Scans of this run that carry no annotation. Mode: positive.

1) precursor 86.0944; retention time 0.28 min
mass,Relative
52.942,12.9
55.933,100.0
57.938,15.1
64.654,17.3

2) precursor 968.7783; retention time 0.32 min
mass,Relative
82.943,16.7
90.977,51.0
96.919,37.3
158.959,23.5
163.997,100.0
216.921,35.0
220.932,49.7
226.953,48.4
266.842,49.0
288.916,21.0
288.933,20.0
290.865,15.5
358.843,23.2
368.867,15.3
404.840,15.4
406.839,17.6
433.702,18.7
733.440,16.2

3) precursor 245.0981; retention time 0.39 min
mass,Relative
54.035,24.3
56.964,89.9
65.040,14.4
68.048,35.5
72.936,65.6
76.925,24.3
82.939,100.0
90.906,5.4
105.945,9.4
130.057,41.3
131.065,16.9
150.042,33.4
176.043,15.0

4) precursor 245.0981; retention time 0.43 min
mass,Relative
54.033,80.2
55.932,70.9
56.963,21.6
59.075,13.4
70.976,100.0
76.925,46.6
79.979,26.9
80.946,12.0
82.935,40.4
88.908,7.1
97.963,30.6
111.895,23.3
116.944,45.3
125.938,26.0
129.898,12.3

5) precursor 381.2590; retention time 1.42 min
mass,Relative
77.001,41.1
79.053,30.8
84.080,27.7
91.052,54.9
95.044,49.5
97.065,100.0
99.040,34.5
106.063,72.5
115.055,36.7
122.986,25.9
124.079,21.7
138.053,28.7
161.975,65.9
163.058,19.4
164.819,21.1
168.073,61.6
183.082,52.5
184.906,27.1

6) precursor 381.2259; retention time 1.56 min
mass,Relative
65.032,26.3
92.037,23.4
93.046,19.2
117.041,100.0
131.050,21.2
143.043,33.1
144.050,32.7
144.062,18.7
166.044,28.9
167.052,42.0
168.061,42.4
182.062,19.5
183.069,70.1
192.042,15.8
206.055,18.3
208.073,17.2
234.072,25.6
235.081,32.5

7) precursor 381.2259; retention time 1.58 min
mass,Relative
90.034,27.0
92.039,47.7
104.036,22.8
117.042,100.0
127.039,27.6
132.053,22.9
143.046,69.4
144.052,30.9
156.062,29.8
166.046,51.7
167.053,98.2
168.063,22.0
169.057,35.4
183.070,43.5
207.065,22.7
208.089,33.9
219.062,28.2
236.084,23.4

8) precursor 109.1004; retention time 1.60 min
mass,Relative
50.017,13.5
51.022,50.3
52.025,87.1
55.934,100.0
74.018,5.1

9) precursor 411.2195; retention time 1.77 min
mass,Relative
92.048,17.9
93.054,11.1
117.056,81.5
118.061,6.9
131.060,19.9
143.059,33.8
144.067,100.0
145.070,20.3
158.068,31.3
159.075,10.0
207.089,7.1
208.100,12.7
209.100,7.9
219.086,8.5
234.100,17.4
235.108,57.1
236.118,92.3
237.117,21.2

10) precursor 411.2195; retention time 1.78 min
mass,Relative
57.068,7.8
77.041,8.8
92.052,15.0
93.057,14.5
116.044,8.9
117.057,55.4
131.058,16.0
143.058,31.1
144.067,100.0
158.069,9.2
207.082,5.9
209.112,5.9
218.082,6.2
219.092,10.1
234.101,8.3
235.108,64.6
236.116,48.1
237.122,9.7

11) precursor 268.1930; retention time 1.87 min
mass,Relative
65.031,15.6
66.039,14.7
77.031,32.1
78.037,8.7
80.042,25.0
91.044,29.4
92.047,12.2
107.049,18.9
115.041,7.9
117.047,13.6
118.051,56.1
128.048,11.0
166.049,20.4
167.056,100.0
168.063,50.6
169.074,8.9
181.066,8.3
182.066,11.7

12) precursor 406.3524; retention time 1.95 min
mass,Relative
55.050,24.3
57.063,53.7
58.059,40.3
68.040,11.2
70.057,100.0
71.077,9.2
79.045,11.6
84.072,4.6
86.049,5.1
86.084,6.1
102.085,12.4
144.064,4.3
147.100,4.8
235.983,6.2

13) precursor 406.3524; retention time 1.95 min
mass,Relative
55.048,10.6
56.049,7.2
57.063,22.8
58.062,26.2
60.039,7.5
68.041,5.3
69.063,8.8
70.057,100.0
71.060,9.6
72.071,6.2
88.066,8.6
89.048,7.5

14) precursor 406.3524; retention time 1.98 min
mass,Relative
55.049,6.5
56.042,7.3
57.065,63.9
58.059,53.9
60.072,6.2
69.061,5.3
70.057,100.0
71.079,13.9
72.072,9.9
74.050,8.6
86.085,4.8
88.064,18.5
96.031,5.5
102.077,5.5
112.061,15.1
136.061,11.9

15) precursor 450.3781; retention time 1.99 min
mass,Relative
56.043,11.1
57.040,14.1
57.061,96.4
58.057,18.0
68.040,25.0
70.057,100.0
71.056,10.9
71.074,28.2
82.023,11.1
82.052,16.7
86.084,40.4
88.064,14.2
89.050,12.5
92.037,9.9
107.072,14.4
114.076,11.2
272.700,16.6
308.678,18.4

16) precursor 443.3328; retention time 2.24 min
mass,Relative
81.069,30.7
92.051,49.9
93.068,43.1
95.010,41.0
105.068,100.0
108.070,41.5
109.075,27.4
111.981,33.5
120.079,31.2
133.031,25.4
135.088,50.5
147.092,72.6
175.128,33.5
208.093,43.7
235.100,43.4
272.128,29.9
273.045,26.2
343.201,53.1

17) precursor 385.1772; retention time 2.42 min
mass,Relative
53.038,33.9
55.053,100.0
71.047,54.6
77.038,29.8
92.061,26.8
96.041,38.0
103.054,21.3
105.067,79.9
115.055,22.5
129.066,30.2
157.082,89.6
160.114,21.6
184.108,51.3
185.123,24.2
198.124,55.1
225.106,21.4
226.063,51.4
357.225,43.8

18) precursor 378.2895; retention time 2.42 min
mass,Relative
55.053,16.4
81.056,9.1
92.049,17.9
93.057,19.1
107.060,39.8
108.064,8.9
118.052,7.9
119.060,28.1
144.078,7.5
166.060,4.9
167.071,100.0
168.077,49.6
169.082,12.8
183.087,17.5
184.098,68.3
185.097,8.0
185.109,5.1
195.092,9.2

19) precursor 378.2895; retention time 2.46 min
mass,Relative
55.053,34.6
81.058,6.9
83.089,6.4
91.051,10.1
92.049,16.5
93.055,30.5
107.058,25.3
119.056,14.6
143.073,5.7
157.085,5.2
167.070,100.0
168.078,51.2
169.084,5.3
183.090,18.6
184.097,74.6
185.106,6.8
195.086,7.3
211.103,13.3

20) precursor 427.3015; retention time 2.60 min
mass,Relative
55.050,66.7
56.047,21.7
57.070,100.0
58.072,24.7
67.051,75.5
69.067,16.1
71.050,73.9
93.068,23.6
97.023,17.0
105.075,41.7
143.072,24.6
153.071,27.7
209.080,30.0
211.092,14.6
221.102,16.1
249.136,21.6
251.075,19.3
326.171,15.2

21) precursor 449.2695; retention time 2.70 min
mass,Relative
130.064,23.9
154.065,21.5
181.074,44.2
196.086,24.2
256.098,29.0
257.104,19.7
260.118,21.1
270.101,23.7
271.100,19.7
273.122,21.3
283.106,23.6
284.115,30.2
285.115,100.0
286.122,36.3
287.128,63.6
288.135,31.8
298.128,57.3
299.136,50.3

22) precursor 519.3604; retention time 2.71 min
mass,Relative
91.051,4.5
106.065,4.2
117.055,5.0
118.065,19.9
119.066,6.6
131.072,5.1
132.080,43.9
134.095,6.4
144.080,16.3
145.088,12.9
146.091,6.8
158.094,14.1
159.102,23.2
174.126,100.0
175.129,13.0

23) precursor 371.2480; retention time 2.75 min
mass,Relative
142.069,4.4
157.088,16.6
158.097,7.6
182.095,6.0
184.109,16.8
185.116,6.6
325.170,6.8
339.185,100.0
340.186,28.9
341.182,5.2

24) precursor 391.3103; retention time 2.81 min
mass,Relative
91.053,13.3
104.045,15.8
106.064,16.9
116.048,34.2
128.047,13.1
143.058,45.9
156.073,13.9
177.070,21.4
180.079,16.0
193.085,24.0
194.096,16.4
204.078,99.0
205.085,48.7
206.092,28.0
207.093,44.0
208.098,100.0
220.098,24.9
221.104,79.7

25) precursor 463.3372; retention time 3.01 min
mass,Relative
74.060,58.2
129.066,100.0
157.081,45.6
166.069,32.7
171.098,55.9
174.131,36.0
194.083,72.0
207.096,30.7
230.090,74.2
236.134,44.6
250.155,30.7
262.160,39.7
324.158,35.9
362.170,32.1
380.218,49.2
405.229,30.6
406.238,42.7
420.255,35.1

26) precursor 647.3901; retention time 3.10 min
mass,Relative
55.053,45.8
70.062,31.3
71.067,19.4
71.083,4.3
77.035,50.6
93.069,100.0
284.097,10.9
319.121,17.8
343.218,37.5
419.200,20.1
428.097,28.7
430.245,20.0
433.241,13.2
533.242,21.6
549.273,11.7

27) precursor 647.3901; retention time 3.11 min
mass,Relative
55.051,70.7
69.036,73.1
83.045,31.0
85.028,40.8
105.071,100.0
121.061,42.7
148.121,40.1
203.157,66.8
256.260,36.5
282.101,18.3
287.160,13.6
298.137,15.0
340.080,62.5
381.248,26.0
419.149,36.3
444.169,4.4
535.273,74.7

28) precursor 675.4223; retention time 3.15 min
mass,Relative
65.925,11.3
69.031,100.0
73.024,10.0
83.044,23.5
107.083,31.4
113.055,30.4
119.080,21.9
128.062,16.4
133.098,58.5
134.096,28.7
144.076,15.2
174.125,86.0
260.118,10.2
269.012,9.8
331.222,11.8
469.291,21.6
525.287,18.5
532.363,15.8

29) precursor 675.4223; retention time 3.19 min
mass,Relative
55.053,33.7
69.035,29.4
71.049,9.6
83.047,16.7
85.095,30.9
105.139,14.8
106.073,9.9
121.068,10.5
132.079,100.0
133.068,44.8
174.122,32.6
174.136,27.0
311.124,46.6
379.150,14.3
392.193,9.4
420.673,13.8
530.371,16.9
537.272,13.9

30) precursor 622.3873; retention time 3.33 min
mass,Relative
57.068,8.1
167.069,14.2
168.081,9.7
181.077,9.5
209.105,15.9
312.138,8.3
379.200,9.0
388.156,19.8
389.164,12.6
396.247,8.0
402.168,54.7
403.173,37.0
465.192,32.1
466.196,8.9
479.203,82.0
480.214,100.0
481.216,29.5
482.225,8.3

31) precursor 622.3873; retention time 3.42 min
mass,Relative
167.071,14.1
181.075,16.4
209.107,13.1
235.094,13.3
311.124,8.0
387.157,9.0
388.158,15.0
389.174,12.9
402.165,58.1
403.172,41.8
404.174,22.0
465.188,19.6
479.206,87.2
480.213,100.0
481.216,41.3
492.220,10.0
522.260,9.9
564.305,7.9

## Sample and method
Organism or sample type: Antarctic bacteria
Instrument: Agilent QTOF
Preparation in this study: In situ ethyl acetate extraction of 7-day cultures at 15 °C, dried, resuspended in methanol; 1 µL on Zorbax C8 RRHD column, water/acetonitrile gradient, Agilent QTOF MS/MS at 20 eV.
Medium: CGA
Study: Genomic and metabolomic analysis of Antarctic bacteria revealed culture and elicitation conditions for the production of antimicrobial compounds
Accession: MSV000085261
